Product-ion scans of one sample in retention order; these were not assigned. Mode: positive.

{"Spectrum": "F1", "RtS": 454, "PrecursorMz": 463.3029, "ms2": [[80.9488,6],[95.0465,6],[98.9818,8],[107.0776,6],[111.0396,7],[111.9009,9],[115.0732,7],[127.0331,7],[132.0945,6],[136.9290,6],[142.0611,6],[155.0642,5],[169.0498,6],[184.0795,10],[201.1543,6],[249.1277,6],[255.0135,6],[256.2403,6],[284.1685,7],[294.3178,25],[315.2609,6],[322.3166,6],[335.2593,7],[416.1829,6],[434.7848,6],[448.3305,7],[457.3233,6],[463.3042,100]]}

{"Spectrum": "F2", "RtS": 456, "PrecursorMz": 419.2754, "ms2": [[81.0668,10],[98.9936,8],[105.0691,10],[108.0403,8],[108.0568,9],[113.0541,11],[118.9218,10],[119.0857,10],[121.0611,9],[130.1052,9],[132.0762,13],[140.0660,8],[148.1210,13],[166.0726,8],[184.0706,8],[185.0750,8],[213.1260,8],[215.1418,8],[218.1525,7],[229.0005,10],[241.0645,8],[264.2633,8],[293.1380,11],[294.2827,9],[331.1408,8],[360.1865,9],[373.2696,10],[419.2758,100]]}

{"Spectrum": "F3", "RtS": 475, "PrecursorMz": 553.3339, "ms2": [[100.0746,9],[118.0823,9],[133.0714,9],[138.1296,9],[169.0473,15],[184.0696,16],[211.1302,33],[212.1366,19],[249.1151,11],[252.0794,10],[258.2808,12],[264.2667,12],[287.3237,10],[311.2502,9],[330.2481,9],[350.2663,11],[357.1878,59],[369.3273,10],[406.6636,10],[407.2748,28],[408.2838,17],[409.2891,10],[435.1165,11],[500.0868,10],[535.5032,11],[536.5755,9],[550.6416,9],[553.3331,100]]}

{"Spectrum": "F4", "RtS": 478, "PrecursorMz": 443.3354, "ms2": [[84.0799,14],[98.9858,13],[121.0984,10],[121.9652,11],[123.1205,16],[131.0958,11],[132.0443,11],[135.1143,12],[165.0573,14],[172.0143,12],[205.0667,14],[207.1356,11],[242.1786,13],[246.1685,11],[257.1863,11],[275.1799,11],[307.2617,12],[309.2755,12],[310.2796,10],[311.3239,11],[323.1130,12],[323.3596,13],[331.1230,14],[331.2134,10],[353.2937,13],[417.4249,13],[441.4044,10],[443.3327,100]]}

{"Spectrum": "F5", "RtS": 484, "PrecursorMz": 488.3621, "ms2": [[90.1083,18],[123.0763,12],[149.0515,15],[174.0605,19],[179.1494,15],[184.0734,14],[193.1248,13],[195.1050,13],[218.0351,14],[218.2377,13],[264.0728,14],[291.0894,13],[298.3478,12],[305.1501,12],[317.2369,13],[322.2380,13],[323.1199,12],[343.2275,14],[389.1738,12],[395.3232,12],[401.3615,12],[409.1526,13],[409.2531,20],[417.3515,15],[435.2863,14],[445.2931,13],[485.9016,13],[488.3643,100]]}

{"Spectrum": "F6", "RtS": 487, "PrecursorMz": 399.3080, "ms2": [[92.0510,6],[105.0692,6],[107.0817,5],[124.9958,7],[127.0757,6],[135.1137,5],[136.1207,6],[157.1056,7],[161.0998,8],[174.0604,8],[175.0150,6],[176.1107,7],[180.1860,6],[185.0724,6],[189.0717,6],[196.0558,6],[209.0884,6],[217.0999,11],[280.9707,7],[296.2960,16],[298.2827,7],[338.3383,6],[361.1758,6],[361.3648,7],[372.2988,7],[376.2868,6],[397.2851,7],[399.3076,100]]}

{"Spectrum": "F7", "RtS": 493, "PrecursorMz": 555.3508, "ms2": [[104.1027,27],[123.1139,18],[127.1116,20],[184.0714,80],[186.0744,27],[193.1332,23],[204.1795,17],[211.1288,34],[229.1391,20],[249.0838,18],[251.2091,18],[264.2733,19],[265.2727,18],[267.1376,16],[279.0416,19],[282.1482,17],[283.2646,20],[286.1558,18],[286.3147,26],[301.1432,50],[357.1854,22],[366.2368,17],[391.2867,17],[409.2981,36],[553.2540,35],[553.2966,25],[553.4858,22],[555.3506,100]]}

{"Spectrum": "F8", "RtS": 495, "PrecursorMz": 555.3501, "ms2": [[98.9787,8],[104.1096,9],[121.0624,8],[124.9966,13],[169.0447,12],[184.0711,63],[185.0789,16],[187.0564,12],[199.1351,8],[211.1279,39],[215.1799,14],[225.1576,8],[239.1607,13],[253.2074,8],[258.0968,8],[264.2765,13],[320.2358,7],[357.1895,31],[385.2175,24],[408.1602,7],[409.2915,38],[409.3666,8],[410.2962,19],[427.8042,7],[552.4066,11],[553.2523,15],[553.4102,9],[555.3501,100]]}

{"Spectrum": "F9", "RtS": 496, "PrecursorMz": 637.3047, "ms2": [[147.1147,10],[159.0776,10],[165.0087,10],[175.0137,11],[184.0719,18],[239.0462,11],[263.2400,12],[264.2666,15],[265.2467,9],[285.1007,10],[286.2531,9],[313.2065,11],[334.3208,10],[337.0210,47],[337.2784,14],[339.2915,28],[393.0845,49],[394.0903,19],[431.3141,9],[469.1036,18],[525.1779,32],[527.1849,10],[527.2033,12],[581.2426,100],[582.2457,44],[583.2454,10],[633.4464,10],[637.3039,62]]}

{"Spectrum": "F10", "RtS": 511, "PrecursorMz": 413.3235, "ms2": [[91.0505,8],[97.0982,14],[99.0768,16],[114.0943,11],[124.9958,9],[151.1044,10],[167.0655,12],[173.1293,9],[177.1251,9],[177.1648,10],[179.1503,11],[184.0732,15],[185.0696,9],[205.1605,12],[233.1859,9],[238.0894,9],[253.2010,9],[258.2265,9],[262.0160,8],[289.2745,9],[298.2723,9],[313.2910,9],[328.2174,9],[353.2749,10],[371.2485,15],[375.3311,8],[379.3236,9],[413.3259,100]]}

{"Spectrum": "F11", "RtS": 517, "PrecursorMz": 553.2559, "ms2": [[91.0524,13],[104.0569,12],[105.0692,12],[110.1040,12],[119.0823,13],[132.0443,15],[137.0849,13],[142.0469,12],[142.8345,13],[144.0630,14],[149.1317,11],[166.0804,12],[203.0675,13],[207.1670,12],[230.1603,15],[261.1686,13],[270.2778,16],[280.8874,14],[293.1484,17],[342.2876,11],[409.3642,20],[410.3683,15],[489.4047,11],[550.6323,14],[550.7253,15],[551.3976,11],[551.4626,12],[553.2592,100]]}

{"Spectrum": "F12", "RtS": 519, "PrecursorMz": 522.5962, "ms2": [[101.0733,5],[103.0414,5],[135.1172,4],[153.0853,4],[155.0129,6],[183.1277,5],[184.0700,5],[216.0643,9],[249.1779,4],[252.2309,4],[264.2710,4],[268.3020,4],[270.3121,8],[276.1634,4],[279.1989,5],[282.2816,4],[320.8194,5],[338.1591,4],[383.2167,6],[383.3567,8],[399.7225,4],[425.4146,6],[439.4727,5],[477.4644,5],[480.5297,4],[519.3295,4],[520.4979,4],[522.5991,100]]}

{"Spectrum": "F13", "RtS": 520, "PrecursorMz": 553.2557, "ms2": [[95.0833,7],[133.0609,7],[133.0833,9],[179.1760,7],[184.0704,11],[248.1966,8],[255.2293,8],[260.1615,11],[263.0981,8],[282.3317,8],[283.2309,8],[286.3165,7],[322.2451,8],[333.3257,8],[337.2640,8],[369.2289,7],[378.3795,10],[380.1719,7],[409.3651,17],[419.1794,8],[421.1921,8],[474.3507,7],[509.3440,8],[550.6295,12],[551.4391,7],[551.6237,14],[551.7145,9],[553.2553,100]]}

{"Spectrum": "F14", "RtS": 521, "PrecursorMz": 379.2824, "ms2": [[95.0852,90],[107.0940,70],[108.0548,66],[115.0838,71],[115.9598,77],[121.0636,69],[122.0617,76],[145.1028,62],[154.9998,64],[159.0681,74],[167.1477,70],[172.0743,100],[172.0977,69],[172.9828,71],[176.0553,63],[179.1308,87],[182.1230,62],[200.9879,75],[216.9973,68],[219.1402,71],[237.1272,70],[264.2763,65],[269.1215,75],[275.2325,63],[294.1123,76],[319.2191,74],[350.9473,66],[362.3516,68]]}

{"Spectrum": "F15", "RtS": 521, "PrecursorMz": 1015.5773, "ms2": [[101.0713,8],[118.0822,7],[130.0962,7],[184.0758,8],[204.0856,7],[251.1554,7],[292.1588,10],[339.1613,7],[361.9771,7],[375.2841,8],[377.2739,10],[377.2952,14],[379.2800,33],[380.2455,6],[381.2929,13],[395.2447,7],[408.2122,7],[423.1829,8],[481.5298,7],[482.3720,7],[536.5615,7],[615.4716,7],[623.1292,7],[659.2892,100],[659.3736,7],[659.8939,7],[660.2885,40],[661.2942,17]]}

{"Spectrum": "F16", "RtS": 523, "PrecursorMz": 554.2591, "ms2": [[115.9620,11],[120.0932,11],[135.1137,11],[176.1494,11],[184.0761,12],[185.0804,11],[188.1490,10],[189.1646,13],[199.0818,12],[256.0462,11],[276.2294,11],[291.2659,12],[316.2853,12],[323.2093,12],[345.0181,12],[351.2490,12],[411.3805,15],[419.1821,11],[420.1845,15],[450.1041,12],[478.4117,11],[488.3366,10],[494.2362,10],[498.0661,10],[529.7869,17],[551.3488,14],[551.6414,14],[554.2567,100]]}

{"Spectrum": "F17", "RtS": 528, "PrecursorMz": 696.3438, "ms2": [[184.0771,3],[237.1089,2],[247.1674,2],[274.1223,2],[279.2307,3],[295.1040,3],[337.0253,3],[352.2545,3],[392.0890,2],[393.0874,10],[394.0964,3],[409.4100,2],[468.3478,2],[469.1190,2],[525.1788,12],[526.1786,3],[551.5145,3],[566.8230,2],[581.2438,51],[582.2482,18],[583.2464,4],[637.3040,56],[638.3073,11],[639.3080,5],[659.2878,100],[659.4216,3],[660.2972,7],[677.2875,2]]}

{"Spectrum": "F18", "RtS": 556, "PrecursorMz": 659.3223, "ms2": [[112.1198,9],[133.0880,10],[135.0814,10],[165.0420,12],[175.1492,9],[182.9153,8],[207.0699,10],[260.1644,14],[264.2684,11],[269.1949,9],[280.2782,9],[300.1361,10],[301.1440,14],[305.1695,8],[319.2620,9],[352.2969,10],[363.1696,9],[363.2946,10],[381.2892,8],[407.3254,8],[422.3045,8],[465.0887,8],[475.8112,8],[502.4921,15],[513.6602,10],[615.5065,10],[639.3657,8],[659.3235,100]]}

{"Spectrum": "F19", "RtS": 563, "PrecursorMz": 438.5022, "ms2": [[86.0950,10],[97.1001,10],[107.0446,9],[111.0760,12],[137.0972,10],[140.0754,10],[143.0841,10],[150.0969,10],[167.1452,11],[178.0682,10],[184.0731,11],[208.1753,13],[231.0960,9],[250.2615,14],[273.2048,10],[281.3006,10],[298.3478,10],[319.2937,11],[324.2429,11],[325.3284,11],[326.3054,17],[341.3173,10],[345.2433,9],[375.3579,11],[390.2961,10],[409.9893,12],[422.4431,11],[438.5050,100]]}

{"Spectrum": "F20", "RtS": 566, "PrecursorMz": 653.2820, "ms2": [[165.1109,13],[184.0776,22],[252.2644,26],[253.2770,16],[264.2672,100],[265.2720,33],[274.1323,13],[282.2797,18],[284.2791,14],[305.1607,13],[314.2123,16],[325.1314,13],[329.0963,31],[353.0039,13],[370.3667,15],[385.1561,22],[409.0640,47],[485.0960,21],[537.5891,14],[541.1589,34],[542.1727,14],[597.2146,57],[598.2228,27],[604.5982,14],[616.5962,17],[617.6172,13],[619.6659,14],[653.2816,91]]}

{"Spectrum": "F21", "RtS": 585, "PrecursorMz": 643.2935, "ms2": [[89.0528,8],[104.1055,9],[111.0865,11],[122.0728,10],[125.0225,8],[163.0966,7],[165.1134,8],[184.0732,9],[232.1126,10],[260.1648,8],[264.2680,22],[272.2234,8],[281.1774,8],[282.2711,8],[286.3029,8],[293.2063,8],[298.2690,9],[348.2639,8],[359.2480,9],[387.2314,9],[511.1871,8],[551.8221,9],[567.2668,9],[623.2982,13],[639.9989,8],[641.2848,8],[641.5127,45],[643.2922,100]]}

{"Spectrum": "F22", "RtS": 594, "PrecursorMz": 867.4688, "ms2": [[124.0848,41],[125.0872,4],[184.0740,9],[185.0752,4],[190.0955,5],[192.0904,4],[200.2167,5],[204.0943,4],[206.1393,7],[207.1414,4],[227.1006,4],[244.2262,4],[245.1510,5],[246.1494,7],[247.1664,100],[248.1701,23],[277.2117,5],[344.1955,5],[367.3410,4],[505.4758,5],[511.3742,4],[548.1536,4],[604.5354,5],[605.5479,7],[607.3131,4],[809.6149,4],[864.6419,4],[865.6284,4]]}

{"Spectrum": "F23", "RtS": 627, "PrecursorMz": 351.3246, "ms2": [[83.0838,13],[85.0252,11],[95.0716,10],[97.0988,13],[103.0695,11],[119.0858,17],[123.1600,11],[124.0927,12],[124.9992,14],[130.1165,10],[142.1225,12],[149.0902,10],[149.1339,12],[167.9890,11],[175.1095,11],[179.1014,10],[184.0695,12],[201.1202,10],[224.2127,10],[225.1274,11],[230.1449,19],[231.1381,10],[277.2542,10],[282.2981,10],[284.2930,100],[312.3204,10],[349.3062,25],[351.3266,10]]}

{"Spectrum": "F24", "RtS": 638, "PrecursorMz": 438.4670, "ms2": [[102.0868,7],[103.0878,8],[104.0670,10],[105.0732,7],[109.1022,8],[113.1302,9],[139.1125,8],[149.1303,7],[153.1291,8],[172.9906,7],[177.1674,7],[200.2024,13],[201.2064,8],[210.0985,9],[210.1964,9],[212.2331,7],[214.2178,11],[214.2535,7],[228.2281,13],[242.2457,17],[258.1561,8],[261.0065,7],[268.3344,8],[285.6850,7],[294.2452,7],[333.2531,10],[436.2822,7],[438.4663,100]]}

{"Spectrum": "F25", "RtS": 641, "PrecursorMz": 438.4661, "ms2": [[95.0851,9],[99.0806,9],[121.0732,9],[124.0883,13],[132.0990,9],[135.1182,8],[137.0987,8],[142.1226,8],[154.1223,8],[158.0887,8],[174.0563,9],[197.1510,9],[197.1845,8],[198.7872,9],[200.2006,9],[213.1607,8],[214.2183,11],[214.2563,10],[215.2158,11],[221.1988,8],[228.2280,20],[247.2016,8],[284.2943,8],[357.3437,8],[392.3091,8],[431.0166,8],[436.2114,11],[438.4672,100]]}

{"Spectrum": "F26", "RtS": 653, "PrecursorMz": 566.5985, "ms2": [[101.0712,12],[118.0843,16],[135.1127,14],[136.0858,15],[139.1523,12],[147.1138,13],[175.1095,13],[195.1688,12],[249.1086,12],[260.1665,15],[264.2685,24],[269.1685,12],[282.3157,21],[286.1782,22],[287.1887,15],[304.1854,12],[310.3096,20],[311.2947,20],[312.3259,13],[323.1376,13],[406.3907,13],[422.2835,13],[450.0953,13],[478.5287,12],[507.4299,12],[508.5603,12],[509.5456,16],[564.6082,100]]}

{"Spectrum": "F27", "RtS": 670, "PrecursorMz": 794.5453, "ms2": [[91.0485,10],[130.0757,10],[130.0955,22],[130.1573,22],[131.1627,11],[132.0992,45],[184.0724,53],[278.1188,11],[286.1792,34],[287.1819,18],[288.1985,27],[289.2001,16],[482.5376,16],[495.2681,13],[496.3016,12],[504.7691,10],[551.3342,21],[552.3311,11],[552.4147,11],[607.3846,54],[608.3912,26],[631.6477,10],[641.5379,10],[653.5349,14],[663.4530,100],[664.4526,30],[665.4600,10],[731.6288,10]]}

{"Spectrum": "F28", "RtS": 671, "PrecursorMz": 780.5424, "ms2": [[81.0646,11],[109.0945,11],[115.0833,17],[119.0822,11],[124.0872,12],[124.9956,19],[146.9810,56],[184.0709,100],[272.1607,16],[276.1592,25],[277.1616,11],[495.2723,14],[496.2712,17],[551.3271,35],[552.3445,14],[597.4865,28],[598.4816,14],[599.4875,23],[607.3857,29],[608.3957,24],[663.4501,51],[664.4564,29],[665.4630,16],[721.4681,37],[722.4829,12],[723.4933,44],[723.6019,23],[725.5092,15]]}

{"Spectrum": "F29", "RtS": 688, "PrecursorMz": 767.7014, "ms2": [[101.0707,6],[101.1052,4],[102.0710,5],[105.0752,5],[151.1116,5],[164.0054,8],[184.0714,13],[188.0697,4],[190.1062,6],[195.1243,4],[208.0949,5],[258.1480,10],[260.1644,100],[261.1677,17],[264.2762,6],[267.2673,7],[286.2260,4],[311.2850,4],[317.1801,5],[337.2821,4],[341.3008,7],[342.3095,7],[508.5404,6],[515.4361,4],[526.4609,4],[627.5349,19],[629.5296,5],[725.5283,5]]}

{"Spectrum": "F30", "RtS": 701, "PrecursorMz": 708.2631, "ms2": [[101.0669,17],[119.0868,9],[133.0881,7],[175.1125,7],[184.0750,25],[185.0779,7],[204.1171,7],[217.1264,8],[253.2993,8],[299.0250,8],[339.1984,7],[433.1230,12],[461.4991,7],[607.3858,12],[613.1755,9],[644.5435,11],[651.2050,10],[652.2133,13],[666.8386,7],[667.2355,100],[668.2410,41],[669.2346,57],[670.2408,20],[671.2370,18],[672.2279,9],[685.2425,12],[686.2458,12],[708.2635,10]]}

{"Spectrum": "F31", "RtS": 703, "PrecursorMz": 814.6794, "ms2": [[97.0962,22],[109.0988,12],[109.1362,10],[130.0962,11],[131.1595,12],[133.0857,13],[146.9766,12],[184.0723,100],[232.1368,11],[264.2695,27],[265.2776,10],[348.1712,11],[370.3683,23],[485.3061,11],[575.4691,11],[604.5977,11],[616.6036,38],[617.5997,29],[618.6125,13],[634.6210,24],[635.6313,12],[635.6664,11],[638.5954,13],[656.6129,22],[676.6406,11],[796.6633,25],[800.6690,11],[811.5692,17]]}

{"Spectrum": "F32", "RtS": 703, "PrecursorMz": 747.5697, "ms2": [[101.0674,15],[132.1014,16],[143.0794,13],[148.9836,13],[149.1341,16],[152.1448,14],[163.0992,14],[184.0732,100],[205.1122,14],[220.1065,13],[227.1964,15],[247.2363,14],[308.2908,14],[325.3141,14],[372.3564,14],[406.3550,18],[424.4271,15],[448.2169,15],[468.5028,13],[469.3206,14],[538.4374,13],[577.5309,14],[604.5456,18],[605.5552,88],[606.5494,65],[607.5645,23],[667.2399,33],[745.4913,15]]}

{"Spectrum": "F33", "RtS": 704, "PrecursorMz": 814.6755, "ms2": [[101.0694,15],[109.0988,16],[133.0916,12],[146.9814,19],[184.0731,100],[184.0988,35],[185.0762,12],[186.0716,20],[218.1204,12],[252.2688,22],[252.3130,13],[264.2664,68],[264.2940,12],[265.2683,15],[283.2879,12],[357.1037,15],[370.3688,12],[604.6042,18],[611.5232,12],[616.5987,53],[617.6035,16],[628.5399,14],[634.6061,38],[635.6243,12],[656.6216,15],[682.5013,14],[796.6675,18],[797.6605,14]]}

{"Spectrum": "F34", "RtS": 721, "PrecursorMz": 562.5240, "ms2": [[85.0268,12],[102.1334,12],[124.0930,14],[132.1015,12],[151.1070,12],[177.1544,11],[252.2677,23],[264.2682,100],[264.3231,13],[265.2737,14],[266.2800,11],[282.2805,35],[282.3154,11],[284.2909,12],[299.3103,11],[308.2348,11],[338.3495,11],[362.3520,11],[418.4126,11],[441.3003,11],[460.3896,10],[468.4258,11],[515.4493,12],[518.5229,11],[547.5211,11],[559.5092,16],[560.3868,14],[560.4872,12]]}

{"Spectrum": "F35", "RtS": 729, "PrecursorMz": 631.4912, "ms2": [[125.0847,11],[135.1207,16],[141.1197,11],[169.1274,12],[173.1294,11],[178.0948,10],[181.1212,10],[241.2191,11],[263.2379,11],[264.2364,10],[265.2469,12],[313.2721,27],[317.1698,12],[319.2208,15],[321.2380,20],[334.2738,11],[335.2485,18],[377.2515,10],[435.3779,13],[453.4718,10],[538.4698,11],[575.5146,11],[613.5354,11],[613.6290,11],[629.0952,12],[629.4760,34],[629.5496,23],[631.4939,100]]}

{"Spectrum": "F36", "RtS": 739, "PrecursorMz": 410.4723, "ms2": [[95.0873,10],[100.0727,11],[101.0703,11],[123.1118,12],[130.1236,11],[142.0660,10],[149.0228,11],[150.1117,10],[159.1580,13],[166.0140,10],[170.1217,10],[184.0721,19],[185.1294,10],[192.1484,11],[214.2480,10],[223.1311,10],[228.2345,19],[233.2317,11],[243.2879,12],[283.2681,11],[284.3096,10],[298.3105,10],[319.2303,11],[324.3579,10],[325.2786,12],[341.2847,12],[408.3354,15],[410.4716,100]]}

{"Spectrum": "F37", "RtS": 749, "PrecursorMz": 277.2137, "ms2": [[104.0467,10],[121.0242,11],[121.0995,12],[129.0584,10],[132.0793,12],[135.0721,12],[136.0418,9],[146.0580,47],[147.0633,19],[149.0215,32],[149.0936,20],[157.0973,10],[158.0713,11],[174.0523,13],[175.0601,100],[176.0656,16],[188.0686,30],[189.0721,10],[189.1263,9],[191.0613,11],[192.0682,11],[196.1198,9],[202.0501,10],[202.0864,28],[203.0807,12],[218.1056,9],[231.1232,12],[236.0418,11]]}

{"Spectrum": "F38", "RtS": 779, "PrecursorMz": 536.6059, "ms2": [[93.0692,3],[97.0982,4],[97.1178,3],[124.0841,4],[126.0314,3],[149.1366,3],[162.9342,3],[194.1254,3],[252.2679,12],[253.2704,3],[256.2645,7],[264.2684,100],[265.2705,20],[268.2958,6],[270.3115,3],[282.2786,27],[282.3157,4],[283.2837,3],[286.3037,4],[296.3394,3],[336.3634,5],[490.5049,3],[492.5514,5],[494.5269,9],[520.5084,4],[520.5824,4],[534.4642,3],[536.6095,26]]}

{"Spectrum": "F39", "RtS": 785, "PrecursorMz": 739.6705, "ms2": [[109.1011,9],[121.0988,12],[146.9833,9],[163.1400,9],[164.0048,14],[184.0748,20],[203.0395,15],[231.2446,9],[241.1299,10],[255.1473,8],[260.1651,100],[261.1664,20],[273.0838,10],[313.2708,16],[313.3513,11],[331.3369,8],[437.1845,9],[467.3683,11],[471.1102,9],[481.5240,9],[556.4965,9],[577.5231,17],[599.5029,16],[651.6132,9],[695.4576,8],[699.4683,9],[735.5556,13],[737.5952,9]]}

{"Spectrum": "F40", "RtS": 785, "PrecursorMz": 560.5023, "ms2": [[83.0659,2],[109.0969,1],[122.0686,2],[127.0737,1],[146.8491,1],[151.0705,2],[166.1114,2],[173.0825,1],[188.1111,2],[195.1776,2],[255.2330,1],[276.1638,1],[280.2619,1],[302.1337,1],[332.3109,2],[335.2890,2],[350.1552,1],[361.2671,2],[361.3049,1],[504.4043,1],[511.3883,1],[515.3658,1],[542.5063,2],[551.1181,2],[556.5211,1],[557.5737,2],[558.4936,2],[560.5021,100]]}

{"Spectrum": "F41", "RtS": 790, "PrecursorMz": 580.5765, "ms2": [[55.0523,12],[89.0549,11],[98.0764,12],[101.0684,100],[102.0713,11],[131.1394,12],[132.0995,12],[135.1210,14],[149.0859,12],[165.1113,13],[219.1526,11],[252.2687,14],[254.2815,11],[256.2569,20],[261.1358,11],[264.2690,88],[265.2725,15],[280.2988,14],[282.2794,22],[341.1201,11],[350.2784,11],[379.2163,10],[439.4143,21],[453.2231,12],[481.5400,11],[508.4308,10],[578.5266,10],[578.6461,16]]}

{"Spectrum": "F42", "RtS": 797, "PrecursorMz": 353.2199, "ms2": [[107.0621,8],[107.0942,11],[124.0837,41],[125.0026,11],[125.0893,8],[131.0572,7],[131.9074,8],[147.0996,7],[148.0853,86],[149.0250,8],[155.1733,7],[165.0063,8],[171.0408,7],[172.0828,8],[173.1138,7],[189.1133,14],[190.0983,7],[191.1027,7],[230.1405,100],[231.1362,10],[244.1238,7],[254.1409,7],[260.8528,7],[270.8937,9],[281.1509,7],[291.8398,7],[297.1443,11],[343.1012,8]]}

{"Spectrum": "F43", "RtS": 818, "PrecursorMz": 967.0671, "ms2": [[120.8414,11],[182.0825,7],[194.9410,8],[205.0919,9],[214.9172,8],[233.0125,6],[290.9331,6],[295.8770,8],[354.0295,6],[370.0311,8],[416.9734,9],[423.0598,6],[561.2987,7],[654.9492,7],[655.7634,6],[736.6967,7],[740.8840,9],[746.2122,9],[761.7077,7],[788.9385,6],[836.9150,6],[847.5643,10],[862.9051,7],[921.9046,7],[922.0076,100],[922.6894,7],[923.0153,26],[924.0195,10]]}

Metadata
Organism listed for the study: Pseudomonas aeruginosa group
Instrument: maXis
Sample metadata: health: cystic fibrosis; material: sputum culture in artificial CF medium; setting: pH 7.5
Title: WinCF pH Experiments
MassIVE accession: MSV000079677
